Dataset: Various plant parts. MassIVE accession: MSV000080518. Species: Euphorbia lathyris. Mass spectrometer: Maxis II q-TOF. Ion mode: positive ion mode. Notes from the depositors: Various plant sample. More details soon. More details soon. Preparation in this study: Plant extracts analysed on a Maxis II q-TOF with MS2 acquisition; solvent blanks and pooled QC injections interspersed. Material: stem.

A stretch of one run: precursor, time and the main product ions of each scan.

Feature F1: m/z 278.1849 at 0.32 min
- 84.0795(1%)
- 91.0549(5%)
- 105.0688(6%)
- 115.0526(1%)
- 117.0674(8%)
- 123.0788(1%)
- 129.0691(1%)
- 142.0764(1%)
- 144.8329(1%)
- 149.0198(4%)
- 155.0827(5%)
- 178.0764(1%)
- 179.0846(1%)
- 180.0851(1%)
- 191.0828(3%)
- 192.0949(1%)
- 193.0985(1%)
- 205.0954(1%)
- 206.1135(1%)
- 218.0439(1%)
- 218.1070(2%)
- 218.9594(2%)
- 223.8622(1%)
- 233.1315(22%)
- 234.1361(2%)
- 236.9421(1%)
- 278.1890(100%)

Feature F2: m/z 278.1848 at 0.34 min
- 80.9483(1%)
- 91.0544(7%)
- 105.0688(9%)
- 117.0676(10%)
- 134.0373(1%)
- 149.0179(2%)
- 149.0455(1%)
- 155.0835(3%)
- 158.9264(1%)
- 159.0191(1%)
- 165.0925(1%)
- 178.0790(1%)
- 179.0852(2%)
- 191.0816(4%)
- 191.1144(1%)
- 192.0888(2%)
- 193.0983(2%)
- 204.0876(1%)
- 205.1110(1%)
- 207.1203(1%)
- 218.1094(1%)
- 219.0723(1%)
- 233.1305(28%)
- 234.1324(6%)
- 234.1650(1%)
- 278.1883(100%)

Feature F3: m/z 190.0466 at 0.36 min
- 144.0431(9%)
- 162.0542(51%)
- 163.0564(6%)
- 172.0378(7%)
- 190.0489(100%)

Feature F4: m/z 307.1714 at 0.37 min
- 114.1018(8%)
- 131.1281(6%)
- 145.0275(6%)
- 177.0535(63%)
- 178.0569(6%)
- 248.1260(4%)
- 290.1473(10%)
- 307.1753(100%)

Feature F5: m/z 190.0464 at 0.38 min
- 144.0433(9%)
- 162.0540(49%)
- 163.0569(4%)
- 172.0386(6%)
- 190.0491(100%)

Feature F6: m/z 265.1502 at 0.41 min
- 89.1084(4%)
- 122.0703(4%)
- 138.0536(18%)
- 145.0274(9%)
- 177.0535(100%)
- 178.0566(9%)
- 248.1265(7%)
- 265.1530(30%)

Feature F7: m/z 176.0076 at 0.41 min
- 118.0850(19%)
- 132.0199(94%)
- 133.0220(8%)
- 176.0094(100%)

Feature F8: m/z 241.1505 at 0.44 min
- 104.1066(83%)
- 105.1096(3%)
- 241.1530(100%)

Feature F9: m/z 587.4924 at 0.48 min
- 206.1522(8%)
- 223.1785(3%)
- 277.2248(15%)
- 294.2521(100%)
- 295.2548(20%)
- 296.2666(15%)

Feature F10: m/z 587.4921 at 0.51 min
- 206.1522(8%)
- 223.1794(4%)
- 277.2252(15%)
- 294.2524(100%)
- 295.2548(21%)
- 296.2664(17%)

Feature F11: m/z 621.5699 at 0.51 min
- 206.1530(7%)
- 277.2258(13%)
- 294.2525(100%)
- 295.2552(21%)
- 296.2669(18%)
- 311.3033(6%)
- 328.3304(47%)
- 329.3327(10%)

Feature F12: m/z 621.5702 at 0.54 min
- 206.1528(7%)
- 223.1799(3%)
- 277.2255(13%)
- 294.2523(100%)
- 295.2549(20%)
- 296.2672(20%)
- 311.3034(7%)
- 328.3303(48%)
- 329.3335(10%)

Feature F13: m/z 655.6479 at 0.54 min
- 240.2312(4%)
- 311.3035(10%)
- 328.3303(100%)
- 329.3339(22%)

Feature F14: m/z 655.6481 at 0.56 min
- 240.2301(4%)
- 311.3035(11%)
- 328.3307(100%)
- 329.3338(23%)

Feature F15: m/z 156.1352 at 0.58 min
- 71.0864(4%)
- 72.0824(100%)
- 73.0934(9%)
- 83.0617(4%)
- 128.1033(5%)
- 130.0603(3%)
- 140.1398(3%)
- 153.0818(4%)

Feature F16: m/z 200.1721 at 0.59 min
- 72.0819(22%)
- 156.1372(93%)
- 157.1407(10%)
- 183.1479(100%)
- 184.1504(10%)

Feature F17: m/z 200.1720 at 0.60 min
- 72.0821(21%)
- 156.1373(98%)
- 157.1393(9%)
- 183.1478(100%)
- 184.1507(12%)

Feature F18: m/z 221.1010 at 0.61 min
- 84.0430(100%)
- 88.0739(40%)
- 98.0619(79%)
- 99.0447(66%)
- 110.0808(49%)
- 120.0910(77%)
- 123.0743(32%)
- 125.0938(56%)
- 139.0875(71%)
- 149.0989(74%)
- 151.0710(35%)
- 163.0709(66%)
- 167.1062(65%)
- 192.9822(57%)
- 194.0386(56%)
- 197.8034(87%)
- 198.9906(66%)
- 204.1413(66%)
- 205.1366(73%)

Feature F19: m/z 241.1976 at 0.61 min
- 97.0254(31%)
- 99.0407(22%)
- 123.0774(36%)
- 127.0356(21%)
- 137.0995(25%)
- 140.1021(19%)
- 149.1621(58%)
- 157.1396(17%)
- 161.0461(24%)
- 165.0881(29%)
- 167.0291(24%)
- 169.0857(18%)
- 177.1464(17%)
- 179.0645(17%)
- 181.0904(52%)
- 182.1395(21%)
- 189.0342(16%)
- 189.1162(22%)
- 196.1349(18%)
- 198.1463(48%)
- 206.0516(22%)
- 210.0775(21%)
- 218.9840(23%)
- 223.0536(18%)
- 223.1338(45%)
- 223.1846(40%)
- 224.1862(18%)
- 225.1621(100%)

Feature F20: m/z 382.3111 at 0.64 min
- 156.1377(20%)
- 183.1479(100%)
- 184.1507(12%)

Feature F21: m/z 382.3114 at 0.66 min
- 156.1364(20%)
- 183.1478(100%)
- 184.1506(13%)

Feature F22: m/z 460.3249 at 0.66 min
- 131.1283(17%)
- 278.1886(100%)
- 279.1915(25%)

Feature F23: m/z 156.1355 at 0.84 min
- 71.9404(5%)
- 72.0817(100%)
- 85.0658(10%)
- 86.0338(4%)
- 110.0663(5%)
- 110.1017(4%)
- 111.0738(5%)
- 112.1091(5%)
- 138.0135(4%)
- 140.1305(4%)
- 156.1344(19%)

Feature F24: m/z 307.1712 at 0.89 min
- 114.1033(9%)
- 115.0838(2%)
- 131.1263(2%)
- 145.0289(5%)
- 177.0530(54%)
- 177.0885(4%)
- 178.0559(5%)
- 247.1433(3%)
- 248.1266(6%)
- 290.1497(9%)
- 307.1750(100%)

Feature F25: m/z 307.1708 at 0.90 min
- 114.1034(11%)
- 131.1288(3%)
- 145.0247(2%)
- 151.0739(2%)
- 157.1196(3%)
- 165.1327(1%)
- 177.0527(40%)
- 177.0840(4%)
- 178.0578(3%)
- 248.1226(2%)
- 290.1473(7%)
- 291.1481(2%)
- 307.1735(100%)

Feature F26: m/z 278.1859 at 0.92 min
- 84.0806(1%)
- 91.0539(6%)
- 105.0690(7%)
- 117.0691(7%)
- 129.0685(1%)
- 155.0841(3%)
- 178.0771(1%)
- 179.0845(2%)
- 191.0845(5%)
- 192.0898(1%)
- 205.0990(2%)
- 218.1077(2%)
- 233.1309(28%)
- 234.1342(4%)
- 278.1891(100%)

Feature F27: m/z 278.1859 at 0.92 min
- 84.0818(1%)
- 91.0544(6%)
- 105.0695(7%)
- 117.0692(8%)
- 129.0691(1%)
- 155.0848(4%)
- 178.0767(1%)
- 179.0838(2%)
- 191.0843(6%)
- 192.0881(1%)
- 205.1005(2%)
- 218.1073(2%)
- 233.1313(29%)
- 234.1342(5%)
- 278.1894(100%)

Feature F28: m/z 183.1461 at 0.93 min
- 72.0820(36%)
- 85.0655(3%)
- 156.1378(100%)
- 157.1395(7%)
- 183.1479(37%)

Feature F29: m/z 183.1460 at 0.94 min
- 72.0821(37%)
- 85.0646(3%)
- 156.1378(100%)
- 157.1402(7%)
- 183.1477(44%)

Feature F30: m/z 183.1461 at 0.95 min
- 72.0820(37%)
- 156.1373(100%)
- 157.1418(5%)
- 183.1480(39%)

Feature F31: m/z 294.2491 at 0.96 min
- 72.0844(7%)
- 91.0535(3%)
- 105.0696(8%)
- 107.0487(32%)
- 108.0527(5%)
- 114.0998(3%)
- 117.0677(3%)
- 129.1362(3%)
- 136.0795(4%)
- 146.1618(15%)
- 149.0948(42%)
- 150.0949(3%)
- 155.1210(3%)
- 163.0374(6%)
- 178.1238(12%)
- 206.1523(85%)
- 207.1566(9%)
- 208.1681(7%)
- 223.1791(21%)
- 233.1324(18%)
- 234.1275(6%)
- 276.1680(4%)
- 277.2258(84%)
- 278.2313(10%)
- 279.2372(4%)
- 294.2496(100%)

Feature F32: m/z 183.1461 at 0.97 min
- 72.0820(43%)
- 85.0654(3%)
- 156.1373(100%)
- 157.1400(9%)
- 183.1479(37%)

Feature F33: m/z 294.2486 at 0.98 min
- 72.0830(3%)
- 107.0486(28%)
- 114.0985(3%)
- 117.0683(3%)
- 131.0833(3%)
- 135.0450(2%)
- 136.0754(3%)
- 146.1638(13%)
- 149.0958(28%)
- 155.1185(3%)
- 163.0365(6%)
- 178.1207(7%)
- 206.1529(77%)
- 207.1550(14%)
- 208.1681(6%)
- 220.1702(3%)
- 223.1780(15%)
- 233.1292(20%)
- 234.1327(4%)
- 276.2382(3%)
- 277.2267(74%)
- 278.2328(5%)
- 278.2548(3%)
- 279.2422(5%)
- 294.2518(100%)

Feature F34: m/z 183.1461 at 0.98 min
- 72.0818(37%)
- 85.0648(3%)
- 156.1373(100%)
- 157.1403(8%)
- 183.1475(38%)

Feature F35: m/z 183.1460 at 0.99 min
- 72.0816(34%)
- 156.1373(100%)
- 157.1412(7%)
- 183.1477(45%)

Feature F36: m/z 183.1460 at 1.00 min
- 72.0817(38%)
- 156.1372(100%)
- 157.1394(8%)
- 183.1477(43%)

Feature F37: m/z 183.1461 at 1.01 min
- 72.0818(40%)
- 156.1371(100%)
- 157.1403(9%)
- 183.1478(39%)

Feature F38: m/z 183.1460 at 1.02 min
- 72.0822(39%)
- 73.0833(3%)
- 156.1373(100%)
- 157.1397(6%)
- 183.1478(37%)

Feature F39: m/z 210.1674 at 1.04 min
- 72.0804(18%)
- 83.0671(18%)
- 100.0980(17%)
- 108.0546(11%)
- 110.0912(11%)
- 117.0863(12%)
- 123.0787(14%)
- 135.1235(12%)
- 137.0576(11%)
- 138.1257(100%)
- 139.1304(26%)
- 141.1535(12%)
- 149.0600(12%)
- 150.9322(65%)
- 151.0740(11%)
- 152.0063(14%)
- 153.0104(15%)
- 153.1088(10%)
- 164.0700(35%)
- 165.0669(9%)
- 166.1081(10%)
- 168.0792(49%)
- 168.9428(39%)
- 175.1149(12%)
- 192.0582(12%)
- 193.0488(12%)
- 193.1231(13%)
- 195.1228(16%)

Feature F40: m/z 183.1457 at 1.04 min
- 72.0819(46%)
- 85.0649(4%)
- 156.1368(100%)
- 157.1404(7%)
- 183.1476(42%)

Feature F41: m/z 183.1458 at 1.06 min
- 72.0825(42%)
- 156.1371(100%)
- 157.1394(5%)
- 183.1473(40%)

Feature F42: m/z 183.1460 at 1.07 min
- 72.0825(36%)
- 85.0654(5%)
- 156.1372(100%)
- 157.1411(9%)
- 183.1481(44%)

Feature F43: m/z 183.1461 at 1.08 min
- 72.0818(29%)
- 85.0650(3%)
- 156.1374(100%)
- 157.1417(7%)
- 183.1478(38%)

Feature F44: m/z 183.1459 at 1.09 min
- 72.0816(39%)
- 156.1374(100%)
- 157.1406(7%)
- 183.1480(40%)

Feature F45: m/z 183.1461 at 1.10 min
- 72.0816(31%)
- 156.1375(100%)
- 157.1407(7%)
- 183.1478(45%)

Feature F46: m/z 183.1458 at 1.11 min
- 72.0820(36%)
- 85.0649(3%)
- 156.1372(100%)
- 157.1416(7%)
- 183.1480(44%)

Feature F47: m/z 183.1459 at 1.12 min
- 72.0822(38%)
- 85.0644(5%)
- 156.1371(100%)
- 157.1400(7%)
- 183.1480(38%)

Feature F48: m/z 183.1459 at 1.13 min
- 72.0818(31%)
- 156.1374(100%)
- 157.1386(6%)
- 183.1470(39%)

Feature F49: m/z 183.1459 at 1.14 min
- 72.0818(42%)
- 156.1373(100%)
- 157.1401(8%)
- 183.1480(37%)

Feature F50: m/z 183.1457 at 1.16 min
- 72.0820(45%)
- 85.0646(4%)
- 156.1368(100%)
- 157.1408(6%)
- 183.1473(40%)

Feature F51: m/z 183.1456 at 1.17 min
- 72.0818(47%)
- 85.0636(3%)
- 156.1369(100%)
- 157.1405(11%)
- 183.1470(41%)
